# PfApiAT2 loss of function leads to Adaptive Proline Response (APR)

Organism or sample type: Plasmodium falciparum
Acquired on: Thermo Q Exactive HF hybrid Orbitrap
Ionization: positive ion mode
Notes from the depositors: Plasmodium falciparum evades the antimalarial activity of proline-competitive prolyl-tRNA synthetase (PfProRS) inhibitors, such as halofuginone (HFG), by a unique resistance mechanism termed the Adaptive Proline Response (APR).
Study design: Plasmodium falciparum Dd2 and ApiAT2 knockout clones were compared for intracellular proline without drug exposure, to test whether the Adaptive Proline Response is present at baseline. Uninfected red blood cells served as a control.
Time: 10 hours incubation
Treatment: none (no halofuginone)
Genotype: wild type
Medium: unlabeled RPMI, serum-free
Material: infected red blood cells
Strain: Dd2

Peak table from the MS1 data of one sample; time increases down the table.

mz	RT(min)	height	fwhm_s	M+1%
758.147	14.25	3.7e5	4	-
759.497	14.25	3.5e5	2	-
759.346	14.25	2.9e5	3	-
756.198	14.25	2.6e5	4	-
688.865	14.26	3.8e5	2	-
720.665	14.27	4.1e5	2	-
759.093	14.27	3.6e5	2	-
799.260	14.27	2.9e5	3	-
757.796	14.27	2.7e5	3	-
753.694	14.27	3.4e5	3	-
794.733	14.27	3.0e5	3	-
721.572	14.28	4.5e5	4	-
721.047	14.29	5.2e5	3	-
658.610	14.30	3.9e5	2	-
722.141	14.30	2.9e5	5	-
721.096	14.30	6.7e5	1	-
798.105	14.30	3.0e5	7	-
688.271	14.30	2.6e5	2	-
760.145	14.30	2.8e5	2	-
688.636	14.31	6.5e5	2	-
722.381	14.31	4.1e5	2	-
758.699	14.31	3.0e5	2	-
757.499	14.31	7.2e5	2	-
721.667	14.31	3.5e5	4	-
798.156	14.32	3.2e5	2	-
760.249	14.32	3.0e5	2	-
721.096	14.34	4.4e5	3	50
658.611	14.34	2.7e5	2	-
722.619	14.34	2.9e5	2	-
722.237	14.34	3.3e5	3	-
759.446	14.34	3.0e5	3	-
796.790	14.35	4.3e5	2	-
756.998	14.36	2.8e5	5	-
722.523	14.36	2.6e5	2	-
720.428	14.37	2.7e5	3	-
758.500	14.37	3.0e5	3	-
756.497	14.38	3.2e5	2	-
756.546	14.38	2.7e5	2	-
756.397	14.38	2.7e5	1	-
688.681	14.38	3.1e5	2	-
